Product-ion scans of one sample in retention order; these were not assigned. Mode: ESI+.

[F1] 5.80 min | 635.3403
{"peaks": [[635.3370, 1.00], [633.4083, 0.15], [633.3568, 0.19], [599.4170, 0.13], [546.3737, 0.15], [515.3059, 0.18], [493.2800, 0.17], [477.2504, 0.15], [476.2693, 0.14], [475.2265, 0.16], [465.3176, 0.14], [465.2661, 0.13], [460.1986, 0.13], [449.2500, 0.29], [433.2222, 0.15], [429.2508, 0.14], [423.3212, 0.17], [402.7922, 0.15], [401.2576, 0.16], [394.1926, 0.17], [393.2591, 0.17], [392.2649, 0.15], [379.2359, 0.17], [335.1799, 0.14], [331.7167, 0.18], [325.2457, 0.15], [323.2374, 0.15], [301.2123, 0.13], [295.1704, 0.20], [279.2097, 0.14], [265.1666, 0.17], [249.8178, 0.15], [191.1219, 0.15], [165.0860, 0.15], [136.9229, 0.15], [101.0941, 0.14]]}

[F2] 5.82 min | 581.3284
{"peaks": [[581.3248, 1.00], [579.3395, 0.44], [578.3394, 0.22], [572.3303, 0.19], [561.3937, 0.15], [549.3610, 0.16], [549.1887, 0.16], [547.3918, 0.19], [480.2126, 0.16], [479.2503, 0.19], [457.6773, 0.17], [440.1266, 0.21], [435.7126, 0.16], [416.6992, 0.16], [399.3246, 0.21], [399.2385, 0.20], [394.2202, 0.15], [350.1902, 0.15], [310.2042, 0.19], [284.1552, 0.16], [282.1472, 0.21], [279.2014, 0.19], [273.1144, 0.15], [266.0544, 0.18], [207.1412, 0.16], [204.0358, 0.18], [195.1833, 0.20], [195.1037, 0.16], [179.0875, 0.16], [174.0684, 0.18], [155.0145, 0.22], [153.1219, 0.15], [150.0965, 0.17], [139.0339, 0.19], [127.1096, 0.21], [101.0626, 0.19]]}

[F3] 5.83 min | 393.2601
{"peaks": [[393.2602, 1.00], [391.2438, 0.07], [391.2088, 0.07], [379.1078, 0.09], [359.2507, 0.08], [358.2379, 0.07], [355.2227, 0.08], [355.1740, 0.07], [351.1877, 0.07], [335.1723, 0.07], [333.3114, 0.07], [328.9992, 0.07], [316.7401, 0.10], [302.1305, 0.08], [285.0932, 0.07], [270.1392, 0.08], [263.0857, 0.09], [251.1422, 0.10], [245.1515, 0.07], [237.1712, 0.10], [231.1118, 0.07], [227.0528, 0.08], [219.0162, 0.07], [213.0410, 0.09], [211.1533, 0.08], [209.1561, 0.07], [200.0964, 0.08], [199.1470, 0.07], [185.1395, 0.07], [177.9929, 0.10], [167.0323, 0.07], [149.0225, 0.07], [144.0811, 0.08], [136.0681, 0.07], [112.0832, 0.07], [105.0680, 0.07]]}

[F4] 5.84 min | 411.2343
{"peaks": [[411.2325, 1.00], [383.2025, 0.24], [376.3134, 0.71], [357.1625, 0.26], [352.1980, 0.34], [332.1909, 0.25], [324.1671, 0.23], [323.2229, 0.27], [319.2962, 0.23], [295.2010, 0.23], [291.1062, 0.26], [285.1167, 0.27], [283.1363, 0.23], [274.0514, 0.29], [267.0993, 0.25], [254.2106, 0.23], [253.2068, 0.36], [243.0301, 0.27], [240.2365, 0.28], [238.9810, 0.29], [235.1305, 0.27], [208.0879, 0.29], [205.1219, 0.40], [193.1554, 0.23], [177.0632, 0.23], [172.1014, 0.34], [168.0802, 0.29], [167.1125, 0.23], [160.1174, 0.28], [151.1166, 0.29], [145.0947, 0.24], [143.0854, 0.26], [130.0965, 0.32], [127.1610, 0.30], [125.0625, 0.37], [93.0744, 0.30]]}

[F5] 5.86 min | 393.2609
{"peaks": [[393.2617, 1.00], [391.2426, 0.34], [391.2088, 0.14], [387.2290, 0.13], [376.2771, 0.14], [373.2200, 0.13], [372.1838, 0.13], [362.2222, 0.15], [359.2694, 0.14], [355.2154, 0.16], [346.2020, 0.16], [325.1485, 0.12], [320.1634, 0.13], [290.1266, 0.17], [277.1800, 0.17], [270.7963, 0.15], [261.2219, 0.14], [260.1370, 0.15], [251.8861, 0.16], [249.1047, 0.12], [222.9703, 0.13], [215.1702, 0.17], [199.1724, 0.14], [195.1192, 0.12], [189.1343, 0.12], [178.0273, 0.15], [167.0713, 0.12], [163.1198, 0.18], [163.0995, 0.15], [159.1227, 0.15], [140.0624, 0.13], [124.0485, 0.17], [117.0686, 0.16], [109.1031, 0.17], [89.0622, 0.14], [83.0873, 0.12]]}

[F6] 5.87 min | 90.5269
{"peaks": [[90.5259, 1.00], [75.0107, 0.61]]}

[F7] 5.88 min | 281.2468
{"peaks": [[281.2446, 0.95], [264.2398, 0.57], [263.2360, 0.47], [263.1632, 0.51], [247.2040, 0.55], [245.2308, 0.68], [237.2019, 0.45], [227.1817, 0.48], [221.2202, 0.49], [196.0583, 0.91], [195.1333, 0.44], [194.1348, 0.53], [187.1494, 0.54], [181.1631, 0.57], [179.1391, 0.52], [177.1135, 0.52], [165.1651, 0.58], [161.0975, 0.63], [157.1264, 0.63], [155.1441, 0.84], [155.1061, 0.55], [153.1317, 0.57], [151.0282, 0.50], [147.1148, 0.43], [139.0737, 0.58], [137.1323, 0.50], [137.0951, 0.55], [135.1181, 0.45], [133.1023, 0.60], [111.1164, 0.55], [107.0889, 0.47], [105.0712, 0.57], [97.1001, 1.00], [97.0654, 0.54], [91.0545, 0.56], [81.0720, 0.62]]}

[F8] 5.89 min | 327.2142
{"peaks": [[327.2153, 1.00], [325.2957, 0.26], [325.2527, 0.40], [318.7318, 0.28], [307.1839, 0.31], [306.7261, 0.37], [306.2253, 0.36], [295.6760, 0.34], [293.2240, 0.31], [293.1620, 0.26], [292.1927, 0.31], [289.2099, 0.28], [285.2740, 0.76], [267.1676, 0.30], [249.1143, 0.32], [247.2446, 0.28], [229.1486, 0.35], [227.0588, 0.27], [225.1606, 0.28], [208.1081, 0.38], [204.0897, 0.35], [189.1153, 0.46], [183.0841, 0.28], [177.1241, 0.36], [176.9283, 0.25], [175.0743, 0.28], [173.0782, 0.36], [171.1040, 0.34], [167.1151, 0.34], [164.0556, 0.30], [159.1178, 0.34], [139.1124, 0.36], [119.0873, 0.38], [99.0824, 0.35], [99.0437, 0.39], [93.0764, 0.29]]}

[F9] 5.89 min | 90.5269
{"peaks": [[88.0227, 1.00], [79.0182, 0.55]]}

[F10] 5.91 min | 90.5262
{"peaks": [[90.5233, 0.61], [88.0248, 1.00], [85.3165, 0.24], [81.5201, 0.67], [79.0205, 0.74]]}

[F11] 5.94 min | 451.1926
{"peaks": [[449.3262, 0.25], [446.1631, 0.27], [445.1496, 0.27], [444.1498, 0.28], [429.1778, 0.26], [428.1792, 0.78], [426.1332, 0.28], [423.1695, 0.41], [413.3066, 0.19], [407.2807, 0.20], [405.1583, 1.00], [403.1352, 0.22], [390.7856, 0.20], [388.1648, 0.26], [387.1510, 0.57], [369.1378, 0.77], [367.1071, 0.29], [351.1295, 0.45], [341.2046, 0.19], [285.1906, 0.19], [277.0015, 0.21], [265.1341, 0.23], [257.1192, 0.21], [223.0892, 0.29], [222.9753, 0.30], [221.1603, 0.21], [217.1315, 0.24], [199.1656, 0.30], [193.0892, 0.19], [175.1479, 0.22], [175.1091, 0.19], [151.1164, 0.20], [109.0979, 0.22], [95.0507, 0.19], [87.0420, 0.19], [83.0874, 0.20]]}

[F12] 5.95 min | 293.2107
{"peaks": [[293.2087, 1.00], [291.1910, 0.09], [283.1062, 0.09], [282.1637, 0.09], [277.2165, 0.17], [277.1802, 0.08], [275.1993, 0.13], [275.1649, 0.18], [257.1917, 0.09], [249.2147, 0.10], [241.1927, 0.08], [235.1031, 0.08], [232.1193, 0.12], [223.1368, 0.09], [217.1608, 0.09], [215.1382, 0.08], [209.1302, 0.12], [197.0624, 0.11], [191.1438, 0.08], [172.0962, 0.08], [170.1225, 0.08], [161.1303, 0.09], [155.1085, 0.10], [153.0898, 0.10], [152.1124, 0.09], [151.1133, 0.19], [148.1228, 0.08], [143.1020, 0.09], [135.1190, 0.09], [135.0820, 0.09], [134.1019, 0.07], [121.0949, 0.08], [109.0667, 0.16], [99.0437, 0.09], [93.0706, 0.08], [91.0526, 0.09]]}

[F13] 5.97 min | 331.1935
{"peaks": [[331.1947, 1.00], [315.2382, 0.27], [315.1993, 0.35], [314.1841, 0.36], [313.1813, 0.89], [301.2120, 0.64], [297.2435, 0.30], [295.2291, 0.38], [289.1083, 0.38], [285.0797, 0.30], [276.2013, 0.33], [259.0481, 0.31], [257.0744, 0.37], [243.1231, 0.32], [237.2171, 0.43], [229.1003, 0.32], [206.0910, 0.27], [204.1095, 0.32], [193.1582, 0.31], [183.1028, 0.26], [177.1293, 0.34], [165.0935, 0.38], [158.0788, 0.26], [151.0990, 0.33], [150.0622, 0.26], [147.0673, 0.32], [136.1261, 0.30], [135.1190, 0.28], [133.0426, 0.31], [123.1225, 0.32], [111.1171, 0.26], [110.1093, 0.43], [107.0704, 0.26], [105.0680, 0.29], [91.0582, 0.34], [79.0531, 0.31]]}

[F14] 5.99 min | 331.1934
{"peaks": [[331.1937, 0.98], [329.1614, 0.34], [315.1711, 0.28], [314.1872, 0.44], [313.1859, 1.00], [301.1292, 0.36], [299.2107, 0.43], [296.2299, 0.27], [295.2248, 0.32], [295.1924, 0.46], [273.9066, 0.28], [272.1491, 0.34], [261.1096, 0.33], [256.2368, 0.28], [255.2365, 0.26], [252.1987, 0.31], [230.1004, 0.40], [218.1491, 0.31], [204.1123, 0.44], [199.0446, 0.31], [193.1609, 0.27], [187.0731, 0.27], [185.1530, 0.28], [183.1163, 0.40], [174.1390, 0.40], [171.0078, 0.33], [159.1153, 0.38], [155.1035, 0.35], [152.0805, 0.28], [125.1025, 0.32], [123.1137, 0.25], [107.0724, 0.33], [98.1062, 0.39], [97.0692, 0.48], [93.0687, 0.35], [91.0564, 0.43]]}

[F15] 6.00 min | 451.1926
{"peaks": [[431.3164, 0.31], [428.1798, 0.72], [417.3064, 0.33], [415.2878, 0.37], [410.1707, 0.33], [406.1693, 0.82], [405.1605, 0.60], [399.0978, 0.37], [391.1825, 0.39], [387.2604, 0.35], [387.1534, 0.32], [369.1380, 1.00], [367.1957, 0.47], [367.1043, 0.33], [364.9478, 0.31], [351.1303, 0.58], [323.2157, 0.34], [300.2881, 0.41], [290.1674, 0.31], [259.1665, 0.35], [259.0001, 0.33], [255.2036, 0.31], [239.0065, 0.43], [233.0773, 0.33], [231.0725, 0.33], [223.9837, 0.43], [221.1573, 0.35], [217.1197, 0.34], [185.0989, 0.31], [165.0884, 0.43], [162.9498, 0.38], [161.1151, 0.34], [151.1112, 0.44], [121.0665, 0.34], [113.0957, 0.42], [96.0534, 0.32]]}

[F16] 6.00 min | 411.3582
{"peaks": [[411.3581, 1.00], [409.3578, 0.26], [409.3082, 0.35], [409.2478, 0.43], [396.3040, 0.26], [394.2475, 0.30], [393.3717, 0.26], [380.2040, 0.26], [377.3216, 0.26], [369.1335, 0.26], [367.3634, 0.26], [355.1890, 0.34], [351.1355, 0.30], [350.2271, 0.27], [348.3360, 0.29], [344.2112, 0.28], [333.1953, 0.30], [311.1606, 0.26], [308.2567, 0.29], [297.2333, 0.28], [272.1098, 0.24], [266.1632, 0.33], [258.9937, 0.24], [229.1936, 0.24], [205.0848, 0.26], [199.1722, 0.24], [191.1740, 0.26], [185.0881, 0.36], [171.1040, 0.26], [159.1133, 0.29], [135.0820, 0.29], [129.0578, 0.33], [114.0915, 0.49], [110.0593, 0.26], [107.0868, 0.38], [99.0793, 0.42]]}

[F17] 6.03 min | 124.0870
{"peaks": [[124.0876, 1.00], [101.5262, 0.09]]}

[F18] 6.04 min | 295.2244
{"peaks": [[295.2270, 0.60], [281.0694, 0.51], [279.2311, 1.00], [279.1997, 0.34], [277.2224, 0.79], [277.1856, 0.34], [276.1319, 0.53], [266.2066, 0.34], [259.1697, 0.37], [258.1913, 0.45], [251.2525, 0.44], [249.1833, 0.39], [243.1386, 0.41], [226.0952, 0.37], [220.1444, 0.54], [219.1728, 0.42], [219.0280, 0.35], [199.1526, 0.34], [181.1592, 0.49], [174.1364, 0.39], [169.1230, 0.37], [165.1216, 0.37], [163.1478, 0.55], [157.0856, 0.39], [151.1088, 0.41], [148.1179, 0.37], [142.0741, 0.37], [138.1001, 0.44], [137.1346, 0.39], [129.0511, 0.39], [121.1024, 0.39], [121.0687, 0.57], [119.0863, 0.37], [109.1041, 0.54], [105.0741, 0.54], [99.0457, 0.54]]}

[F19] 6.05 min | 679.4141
{"peaks": [[679.4203, 1.00], [677.4041, 0.06], [677.3563, 0.18], [675.8441, 0.05], [664.3749, 0.06], [656.5564, 0.07], [581.3491, 0.05], [581.2437, 0.05], [500.3632, 0.05], [491.3160, 0.17], [461.2906, 0.06], [397.2532, 0.06], [365.2821, 0.06], [360.2802, 0.06], [325.1558, 0.05], [323.2836, 0.06], [311.1526, 0.06], [293.1449, 0.06], [283.1363, 0.06], [279.1995, 0.08], [278.1242, 0.05], [277.2463, 0.06], [261.1899, 0.05], [259.2209, 0.08], [245.1328, 0.05], [231.1541, 0.06], [216.8767, 0.05], [213.0961, 0.07], [209.1130, 0.06], [207.1384, 0.08], [205.1190, 0.06], [199.1498, 0.07], [184.0678, 0.06], [183.1324, 0.06], [159.0983, 0.07], [135.0774, 0.05]]}

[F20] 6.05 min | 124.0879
{"peaks": [[124.0879, 1.00], [114.0894, 0.08], [100.0354, 0.13], [96.0904, 0.08], [91.0241, 0.03], [82.0253, 0.17]]}

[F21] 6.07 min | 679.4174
{"peaks": [[679.4174, 1.00], [677.3510, 0.09], [676.3114, 0.08], [660.4287, 0.08], [654.4241, 0.09], [641.4149, 0.10], [641.3980, 0.09], [603.3782, 0.08], [596.2017, 0.08], [571.8831, 0.08], [492.3269, 0.10], [491.3096, 0.19], [471.3189, 0.09], [449.2597, 0.09], [419.2450, 0.08], [413.2608, 0.08], [411.2184, 0.12], [392.2530, 0.08], [386.2129, 0.08], [367.1752, 0.08], [339.2832, 0.09], [323.2231, 0.11], [320.1638, 0.08], [267.0897, 0.08], [266.2035, 0.08], [257.1989, 0.08], [254.2202, 0.08], [252.1452, 0.09], [220.1475, 0.08], [209.1505, 0.08], [191.1081, 0.09], [145.1256, 0.09], [122.0770, 0.09], [111.0795, 0.08], [87.0458, 0.10], [86.0729, 0.10]]}

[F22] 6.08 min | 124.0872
{"peaks": [[124.0879, 1.00], [91.0242, 0.14], [81.0667, 0.09]]}

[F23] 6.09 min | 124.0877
{"peaks": [[124.0860, 1.00], [91.0317, 0.22]]}

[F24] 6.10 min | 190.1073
{"peaks": [[190.1096, 1.00], [173.0756, 0.27], [172.1119, 0.23], [167.9643, 0.32], [149.9357, 0.31], [147.9801, 0.34], [139.9848, 0.35], [130.0871, 0.73], [107.0848, 0.35], [105.9604, 0.31], [97.9940, 0.35], [87.0439, 0.23], [84.9625, 0.37]]}

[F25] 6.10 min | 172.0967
{"peaks": [[172.0994, 1.00], [169.0533, 0.45], [167.0380, 0.58], [155.1061, 0.58], [153.1243, 0.41], [153.1006, 0.65], [145.0779, 0.50], [132.0060, 0.42], [128.0346, 0.44], [125.0959, 0.51], [111.0417, 0.45], [109.1000, 0.56], [107.0848, 0.31], [103.0785, 0.51], [97.0673, 0.50], [93.0706, 0.52], [87.0587, 0.43], [87.0420, 0.26], [86.0618, 0.23]]}

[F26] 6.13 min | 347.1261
{"peaks": [[347.1220, 1.00], [345.2378, 0.14], [340.6763, 0.19], [330.2411, 0.16], [329.2123, 0.14], [328.2536, 0.15], [325.7371, 0.12], [325.6510, 0.16], [320.3169, 0.18], [308.2083, 0.16], [305.3009, 0.15], [305.1655, 0.12], [301.1330, 0.14], [298.0808, 0.11], [297.1411, 0.11], [291.2490, 0.16], [271.2254, 0.16], [268.1403, 0.14], [257.1863, 0.13], [234.0924, 0.13], [231.1151, 0.13], [212.0731, 0.17], [209.1046, 0.13], [207.1372, 0.14], [199.0771, 0.19], [194.1266, 0.16], [185.0937, 0.19], [182.1091, 0.25], [181.2088, 0.17], [179.1407, 0.13], [172.0990, 0.15], [165.1244, 0.14], [151.1016, 0.11], [133.0910, 0.11], [111.1214, 0.19], [109.1021, 0.21]]}

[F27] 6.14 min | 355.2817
{"peaks": [[355.2834, 1.00], [353.1654, 0.25], [343.1906, 0.25], [339.2431, 0.22], [336.2217, 0.23], [332.6661, 0.26], [332.3118, 0.24], [332.1913, 0.37], [332.1442, 0.23], [331.3005, 0.53], [331.1896, 0.44], [320.2351, 0.23], [315.1750, 0.34], [314.1898, 0.28], [313.1835, 0.73], [309.2317, 0.27], [297.1411, 0.27], [296.2211, 0.24], [295.2364, 0.25], [283.1366, 0.24], [269.1080, 0.32], [263.2311, 0.29], [232.1317, 0.23], [219.2077, 0.22], [213.0586, 0.22], [201.0398, 0.25], [187.1172, 0.22], [181.1499, 0.30], [155.1409, 0.25], [130.0808, 0.23], [123.1161, 0.29], [111.1131, 0.27], [107.0767, 0.27], [100.0634, 0.22], [99.0854, 0.23], [91.0556, 0.44]]}

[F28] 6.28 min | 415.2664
{"peaks": [[415.2674, 1.00], [413.2650, 0.05], [409.2415, 0.04], [400.2706, 0.04], [398.2963, 0.05], [380.3440, 0.04], [372.1673, 0.08], [366.1569, 0.05], [357.2530, 0.04], [354.1486, 0.04], [351.1470, 0.05], [321.2889, 0.04], [319.2894, 0.09], [314.2510, 0.05], [312.2208, 0.06], [305.2105, 0.04], [296.1481, 0.05], [291.2048, 0.05], [284.2247, 0.04], [283.0161, 0.06], [264.1996, 0.04], [261.1966, 0.04], [250.1415, 0.05], [229.1999, 0.05], [193.1197, 0.05], [182.1225, 0.05], [181.0081, 0.05], [179.1034, 0.04], [173.0810, 0.04], [161.1304, 0.07], [147.1181, 0.06], [145.1068, 0.06], [135.1214, 0.06], [123.1204, 0.06], [108.0808, 0.05], [83.0856, 0.04]]}

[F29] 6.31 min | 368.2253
{"peaks": [[353.2647, 0.09], [352.7396, 0.07], [349.2521, 0.10], [346.2105, 0.15], [345.2096, 0.68], [335.2637, 0.08], [334.3107, 0.06], [333.2030, 0.06], [329.1897, 0.10], [328.2003, 0.49], [327.1991, 1.00], [322.3117, 0.08], [309.1852, 0.07], [308.1838, 0.07], [307.1970, 0.06], [276.2710, 0.06], [273.1474, 0.07], [271.1380, 0.06], [249.1522, 0.06], [213.0575, 0.13], [189.1592, 0.06], [185.0241, 0.20], [171.0109, 0.10], [169.1129, 0.09], [167.0818, 0.06], [159.1205, 0.07], [159.0109, 0.06], [143.1093, 0.07], [138.0582, 0.07], [119.0808, 0.07], [117.0688, 0.08], [106.0874, 0.06], [105.0669, 0.06], [99.0458, 0.07], [93.0746, 0.07], [91.0553, 0.18]]}

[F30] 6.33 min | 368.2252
{"peaks": [[358.6861, 0.07], [352.2991, 0.05], [352.2730, 0.05], [348.2956, 0.05], [347.2103, 0.07], [346.2107, 0.10], [345.2734, 0.06], [345.2071, 0.48], [345.1270, 0.06], [329.1937, 0.08], [328.2006, 0.16], [327.1990, 1.00], [322.3113, 0.05], [310.3199, 0.06], [309.2806, 0.08], [309.1845, 0.08], [300.1747, 0.06], [293.2541, 0.05], [291.1596, 0.05], [285.1439, 0.07], [277.2566, 0.06], [245.0833, 0.05], [216.1485, 0.06], [209.0632, 0.06], [199.0430, 0.08], [193.1554, 0.05], [193.1031, 0.05], [185.0288, 0.10], [177.1004, 0.06], [175.0744, 0.05], [171.0090, 0.14], [159.0061, 0.05], [158.0665, 0.06], [117.0903, 0.06], [105.0712, 0.05], [91.0550, 0.18]]}

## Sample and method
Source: Homo sapiens
Acquired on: maXis
Preparation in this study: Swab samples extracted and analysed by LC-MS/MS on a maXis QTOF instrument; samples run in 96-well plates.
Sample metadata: material: skin of right hand
Dataset: Amazon skin and environmental samples
Keywords: Amazon, skin, environment
Repository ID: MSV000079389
